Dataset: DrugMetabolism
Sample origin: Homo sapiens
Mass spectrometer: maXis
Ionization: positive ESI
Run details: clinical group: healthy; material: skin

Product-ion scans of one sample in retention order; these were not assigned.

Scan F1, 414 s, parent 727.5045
large: m/z 725.591 727.507
medium: m/z 156.099 608.388
small: m/z 117.086 135.115 184.185 214.154 245.141 337.098 355.878 383.153 564.404 609.397 685.448 723.964 725.045 725.857

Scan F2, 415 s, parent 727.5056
large: m/z 725.588 727.506
medium: m/z 337.107 725.484
small: m/z 89.058 147.113 301.924 306.206 554.362 663.442 664.473 665.459 685.420 686.428 724.482 724.569 725.026 725.836

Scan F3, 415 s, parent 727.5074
large: m/z 725.589 727.506
medium: m/z 173.154 725.033
small: m/z 117.086 156.077 185.135 213.195 239.795 309.280 312.755 388.271 395.241 414.220 713.404 724.951 725.162 725.497

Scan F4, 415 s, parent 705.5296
large: m/z 365.136
medium: m/z 117.087 174.155 193.769 366.141
small: m/z 99.076 133.076 157.119 173.153 175.132 195.147 233.173 283.267 291.218 365.080 367.140 408.244 703.498

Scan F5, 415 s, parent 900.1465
large: m/z 99.079 175.130 273.187 445.291 737.495 900.153
medium: m/z 95.041 157.103 283.935 367.285 505.332 513.328 534.371 679.461 779.959 793.785 828.537 891.619

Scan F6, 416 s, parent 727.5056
large: m/z 725.592 727.507
medium: m/z 725.031
small: m/z 99.037 117.087 157.105 233.179 255.137 265.062 319.178 419.072 608.401 621.995 685.432 686.423 725.495 725.534 725.857

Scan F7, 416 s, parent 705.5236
large: m/z 175.132 365.136
medium: m/z 108.082 117.086 166.125 173.151 193.774 203.092 233.172 283.263 366.139
small: m/z 101.093 115.072 115.107 157.116 213.124 261.136 328.179

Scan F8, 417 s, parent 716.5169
large: m/z 115.108 173.154 175.136 214.154 231.198
medium: m/z 81.025 87.040 101.094 117.089 215.160 233.173 243.176 272.197 289.231 301.217 347.273 367.278 371.236

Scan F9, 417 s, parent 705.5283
large: m/z 117.086 365.135
medium: m/z 101.089 115.071 115.107 137.103 166.124 173.154 175.130 176.136 231.198 233.174 366.142
small: m/z 87.038 118.094 270.252 283.267 701.779

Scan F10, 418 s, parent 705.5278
large: m/z 115.108 117.087 173.150 175.131 233.171 365.136
medium: m/z 99.076 101.091 137.104 159.135 193.770 224.163 231.194 234.178 283.259 291.217 366.138
small: m/z 349.237

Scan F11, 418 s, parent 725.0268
large: m/z 551.335 607.392 663.454 664.456 725.019
medium: m/z 99.076 115.107 117.086 173.152 224.180 231.190 287.194 364.244 411.363 608.386 637.387 685.442 704.414

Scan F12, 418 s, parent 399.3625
large: m/z 115.963 357.998 378.001 399.367
medium: m/z 101.091 109.060 117.959 163.072 175.056 248.921 266.971 299.166 315.160 332.934 339.112 347.981 352.685 358.990

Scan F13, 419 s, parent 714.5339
large: m/z 115.108 173.153 175.130 214.153 231.197 243.174 272.200
medium: m/z 117.087 137.102 159.141 185.133 233.174 330.234 330.747 369.263 429.277 485.340 712.526

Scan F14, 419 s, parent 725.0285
large: m/z 173.147 607.383 663.458 664.441
medium: m/z 115.108 117.092 155.082 175.129 214.159 283.268 297.850 301.227 357.198 389.257 551.331 664.478 665.457 722.563

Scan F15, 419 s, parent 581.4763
large: m/z 578.646 581.471
medium: m/z 209.123 267.160 268.075 558.015 578.370 578.526 579.152 579.489 579.550 579.660
small: m/z 139.057 141.063 195.067 224.068 271.113 579.344

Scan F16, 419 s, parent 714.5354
large: m/z 81.027 115.108 117.088 173.151 185.133 214.155 231.194 243.173 272.196
medium: m/z 157.119 159.138 175.137 232.190 233.174 313.202 359.261 371.240 710.804

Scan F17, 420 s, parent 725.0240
large: m/z 551.340 607.390 663.452 664.464 685.424 725.033
medium: m/z 175.120 285.270 289.229 309.272 389.263 495.271 533.273 608.377 713.393 721.111 722.552 722.600

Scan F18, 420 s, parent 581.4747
large: m/z 411.362 581.471
medium: m/z 170.045 197.156 412.375 492.902 578.650 579.680
small: m/z 130.064 173.106 203.103 218.115 221.081 224.985 279.234 517.085 539.024 579.266

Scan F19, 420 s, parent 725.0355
large: m/z 185.131 607.395 608.412 663.465 664.452 685.442 725.035
medium: m/z 115.069 115.108 173.149 175.123 330.234 385.145 495.274 551.323 563.367 665.456 722.476

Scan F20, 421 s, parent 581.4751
large: m/z 581.475
medium: m/z 337.109 395.386 411.361 578.662 579.363 579.545 579.665
small: m/z 227.192 239.048 265.143 267.149 274.263 290.155 294.141 335.175 404.009 524.971

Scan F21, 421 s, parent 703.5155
large: m/z 365.136 366.143
medium: m/z 99.074 101.092 108.081 115.068 115.109 117.087 173.151 175.134 176.138 194.105 233.177 283.265 291.216 554.871
small: m/z 261.132 291.237

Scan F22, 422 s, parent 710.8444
large: m/z 117.088 365.132 366.140
medium: m/z 101.093 115.069 186.122 253.847 367.144 707.153 707.472 707.503 707.577 708.587
small: m/z 99.075 137.107 166.124 196.142 233.173

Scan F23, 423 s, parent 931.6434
large: m/z 931.645
medium: m/z 89.052 117.088 159.135 221.228 253.217 323.236 327.226 447.300 489.831 563.379 727.832 763.496 927.693 928.646 928.703 929.151 929.705

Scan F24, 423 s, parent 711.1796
large: m/z 365.138 366.143
medium: m/z 87.038 99.076 101.096 117.089 157.126 173.152 175.128 204.151 215.148 232.120 233.173 235.172 369.150 398.278 707.582 708.583

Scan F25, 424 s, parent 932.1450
large: m/z 930.632 932.139
medium: m/z 175.125 253.212 505.337 596.373 629.427 737.509 853.575 906.615 929.660
small: m/z 244.165 357.975 375.939 680.465 737.947 880.294 891.133

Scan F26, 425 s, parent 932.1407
large: m/z 932.148
medium: m/z 929.179 930.164 930.627
small: m/z 175.130 253.212 291.223 337.108 485.349 563.384 566.785 633.080 657.315 679.470 737.509 835.721 885.042 929.687

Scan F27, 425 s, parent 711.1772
large: m/z 365.135 366.143
medium: m/z 99.078 108.081 115.076 166.125 186.121 233.187 273.179 337.109 514.847 707.574 708.594 709.509
small: m/z 175.137 215.143 679.478 708.561

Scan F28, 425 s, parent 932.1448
large: m/z 932.146
medium: m/z 929.162 929.666 930.169 930.632
small: m/z 155.084 157.104 215.144 233.167 292.267 447.291 506.338 758.977 795.549 796.526 854.594 913.997 928.658

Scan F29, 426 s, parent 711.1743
large: m/z 365.138 366.135
medium: m/z 117.086 118.091 137.099 166.129 175.132 215.154 231.164 233.179 244.168 337.099 367.146 561.362 707.583 708.577 709.467 709.541

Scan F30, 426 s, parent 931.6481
large: m/z 931.645
medium: m/z 929.658
small: m/z 117.088 197.079 206.146 232.112 251.043 255.229 274.701 302.706 372.295 378.310 510.222 563.370 795.546 853.548 911.608 929.157

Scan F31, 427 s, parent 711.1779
large: m/z 108.083 117.088 233.175 365.137 366.140
medium: m/z 137.106 175.133 186.125 204.157 215.144 291.214 369.263 505.339 563.371 707.489 707.568 708.571 709.585

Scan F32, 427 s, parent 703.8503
large: m/z 117.088 175.131 365.134
medium: m/z 87.041 99.074 101.055 108.082 137.106 166.128 215.169 233.177 283.258 291.216 366.139 367.269 407.303 438.291 701.575

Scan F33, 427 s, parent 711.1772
large: m/z 117.088 365.136 366.136
medium: m/z 81.026 99.077 108.082 137.105 166.125 175.130 186.120 195.147 204.150 233.177 243.161 244.167 367.141 707.580 708.589

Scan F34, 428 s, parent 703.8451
large: m/z 117.087 365.138
medium: m/z 99.077 108.083 137.105 175.131 233.174 283.270 291.212
small: m/z 157.116 204.150 214.136 273.184 274.203 280.056 435.264 481.789 679.988

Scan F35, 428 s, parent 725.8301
large: m/z 663.454 725.830
medium: m/z 175.128 195.148 607.387 664.457 685.434 686.451 723.851 724.179
small: m/z 99.076 108.082 117.088 267.171 291.173 311.211 409.262 551.320

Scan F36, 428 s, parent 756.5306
large: m/z 756.524
medium: m/z 108.083 173.151 176.135 181.117 186.119 227.204 233.175 247.829 337.107 439.797 445.237 554.871 752.602 753.556 753.617 754.070 754.570

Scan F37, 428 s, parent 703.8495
large: m/z 365.137
medium: m/z 108.082 117.086 159.138 175.129 233.175 366.137
small: m/z 99.083 115.074 125.066 137.103 195.144 201.023 204.156 223.128 253.193 335.152 405.322

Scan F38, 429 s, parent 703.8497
large: m/z 365.138
medium: m/z 108.083 116.076 117.088 157.117 166.125 175.130 233.174 283.263 290.970 366.138
small: m/z 99.076 100.078 133.079 233.202 309.054 349.261 541.401

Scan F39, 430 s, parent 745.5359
large: m/z 115.107 117.087 173.152 175.131 214.156 233.173 742.010
medium: m/z 81.025 101.093 137.104 185.137 231.193 243.174 272.198 272.704 359.258 371.241 742.501

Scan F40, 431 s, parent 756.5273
large: m/z 756.528
medium: m/z 754.049 754.555
small: m/z 115.110 173.153 186.127 199.180 227.195 231.199 233.178 365.142 397.165 467.818 621.431 737.508 752.623 753.628 755.014

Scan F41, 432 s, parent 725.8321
large: m/z 663.455 725.833
medium: m/z 99.075 117.089 157.120 249.067 261.133 271.165 283.260 290.160 328.187 389.252 505.334 552.341 554.365 607.389 664.456
small: m/z 291.169

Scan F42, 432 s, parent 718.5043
large: m/z 117.085 186.122 215.149 227.199 244.164 247.828 285.206 293.197 351.725 380.244 409.267 409.766 467.313 467.811 563.378 607.381 663.444 717.001

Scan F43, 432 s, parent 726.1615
large: m/z 726.163
medium: m/z 117.087 175.134 227.200 233.178 234.178 358.193 389.253 481.230 483.357 495.263 505.334 607.381 608.388 663.449 664.457 680.463 723.838

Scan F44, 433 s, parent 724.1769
large: m/z 117.087 551.335 663.461
medium: m/z 108.083 166.130 175.132 232.112 233.174 262.134 283.257 328.187 495.277 607.389 664.445 679.450 685.432 720.485 720.990

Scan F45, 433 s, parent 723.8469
large: m/z 267.179 663.454 664.452 685.433 719.994
medium: m/z 117.091 137.105 227.201 305.869 364.244 447.294 496.331 525.351 551.339 607.394 679.488 720.496 720.983

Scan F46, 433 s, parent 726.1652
large: m/z 726.165
medium: m/z 99.076 117.085 157.118 233.198 244.162 262.196 309.278 351.221 551.330 608.388 663.457 679.449 680.490 686.434 723.835 724.171 724.517

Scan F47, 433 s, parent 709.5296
large: m/z 365.138
medium: m/z 117.085 137.104 175.132 302.212 366.144 505.337 707.577
small: m/z 87.040 108.085 115.073 166.124 233.171 244.164 447.292 563.384 621.410 707.154

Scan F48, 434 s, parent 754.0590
large: m/z 206.143 751.607
medium: m/z 108.082 115.068 117.093 185.136 214.156 233.173 254.809 305.871 379.218 398.783 438.288 504.383 631.816 641.438 737.451 752.522

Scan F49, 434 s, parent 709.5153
large: m/z 365.137
medium: m/z 117.087 137.104 166.125 175.130 233.175 366.139 707.582
small: m/z 87.040 101.092 186.124 195.799 244.162 302.206 367.139 447.303 505.335 563.379

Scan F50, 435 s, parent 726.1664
large: m/z 726.163
medium: m/z 117.088 175.134 186.123 232.114 233.174 291.217 607.391 663.458 664.461 685.437 724.182
small: m/z 101.093 302.204 320.237 551.334 686.432 724.515

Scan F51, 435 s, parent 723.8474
large: m/z 99.077 117.090 175.127 232.117 244.168 495.267 551.325 607.381 663.448 664.462 685.437
medium: m/z 233.108 249.061 261.133 262.137 438.278 447.296 723.850

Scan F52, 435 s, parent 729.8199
large: m/z 725.830 726.166 726.502 726.838
medium: m/z 87.038 117.084 175.127 186.129 233.170 337.101 427.290 621.430 679.464 725.494 726.595 727.173 729.816
small: m/z 726.970

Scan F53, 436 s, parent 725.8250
large: m/z 725.829
medium: m/z 115.071 117.088 166.123 175.130 409.263 621.418 663.458 723.843 724.186
small: m/z 101.092 232.114 233.175 234.181 291.218 496.324 607.388 664.472

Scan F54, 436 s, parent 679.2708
large: m/z 337.103 365.137
medium: m/z 338.105 366.142
small: m/z 367.142 675.466 675.964

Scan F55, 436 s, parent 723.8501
large: m/z 117.089 155.074 157.117 175.131 203.091 233.176 290.162 305.865 306.208 328.185 468.304 495.273 551.332 607.392 608.385 663.452 664.466 679.460

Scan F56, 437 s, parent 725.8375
large: m/z 725.831
medium: m/z 117.089 175.133 551.330 663.454 724.165
small: m/z 99.077 108.077 115.071 137.101 193.773 195.143 215.138 291.224 357.206 409.264 607.393 664.444

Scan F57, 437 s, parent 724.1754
large: m/z 175.132 607.385 663.454
medium: m/z 117.085 175.090 261.129 280.150 325.892 328.690 383.258 444.760 495.262 496.322 532.325 551.329 608.405 664.440 721.473

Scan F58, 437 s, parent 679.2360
large: m/z 337.106 365.136
medium: m/z 338.107 366.139
small: m/z 367.140 367.205 675.473 675.953 676.482 677.526 677.612

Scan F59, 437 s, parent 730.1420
large: m/z 726.499 726.836
medium: m/z 115.075 166.120 175.129 186.126 447.296 506.343 523.461 583.301 621.414 725.827 726.116 726.164 726.595 730.144
small: m/z 118.092 298.883

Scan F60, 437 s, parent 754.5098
large: m/z 751.606 752.608 754.513
medium: m/z 185.129 195.146 215.173 240.999 253.214 332.225 349.288 393.993 426.230 496.839 554.891 641.936 669.559 730.063 752.072

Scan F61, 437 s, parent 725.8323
large: m/z 725.830
medium: m/z 175.132 607.393 663.458 664.459 724.177
small: m/z 108.080 115.071 117.089 159.133 195.150 233.177 247.830 291.214 309.274 554.375 679.468 723.864

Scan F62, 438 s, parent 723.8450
large: m/z 261.127 495.263 663.451 664.447 685.429
medium: m/z 115.072 117.085 244.169 291.216 302.205 309.218 389.255 447.301 497.837 506.346 551.334 607.381 718.832

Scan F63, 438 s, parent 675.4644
large: m/z 337.104 365.135
medium: m/z 366.132 675.468
small: m/z 241.216 283.257 338.116 344.091 349.160 647.870 652.294 673.296 673.346

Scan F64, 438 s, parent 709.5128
large: m/z 365.136 707.577
medium: m/z 99.076 108.082 115.072 117.087 137.104 166.126 175.132 186.121 195.150 215.147 233.174 366.141
small: m/z 81.024 87.040 157.121 291.221

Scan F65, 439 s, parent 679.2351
large: m/z 337.105 365.136
medium: m/z 338.107 366.138
small: m/z 338.139 339.109 365.076 367.145 675.466 675.970

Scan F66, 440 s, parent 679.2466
large: m/z 337.105 365.137
medium: m/z 338.107 366.139
small: m/z 202.040 283.264 307.116 338.158 339.111 365.044 366.187 367.140 473.240 675.468 675.961 677.533 677.606

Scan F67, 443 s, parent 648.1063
large: m/z 337.105
medium: m/z 338.110 648.109
small: m/z 81.025 175.133 195.151

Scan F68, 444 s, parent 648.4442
large: m/z 337.106
medium: m/z 338.113 648.441

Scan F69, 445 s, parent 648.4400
large: m/z 337.104
medium: m/z 338.112 648.444
small: m/z 108.082 337.042 563.382

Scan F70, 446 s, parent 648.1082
large: m/z 337.105
medium: m/z 338.107 648.103
small: m/z 339.111

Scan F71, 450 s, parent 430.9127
large: m/z 226.951
medium: m/z 90.971 158.959
small: m/z 205.005 227.955 228.953 230.039 254.054 290.910 294.918 294.946 311.294 362.902 365.144 374.018 390.805 405.160 419.828

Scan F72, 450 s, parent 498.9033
large: m/z 226.952
medium: m/z 90.969 142.948 158.960 159.007 262.077 289.922 294.944 362.920
small: m/z 107.955 228.951 312.096 316.078 337.104 420.759 424.888 432.825 481.841

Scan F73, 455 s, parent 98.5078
large: m/z 87.000 96.005
medium: m/z 86.978 88.001 95.981
small: m/z 89.939 90.946
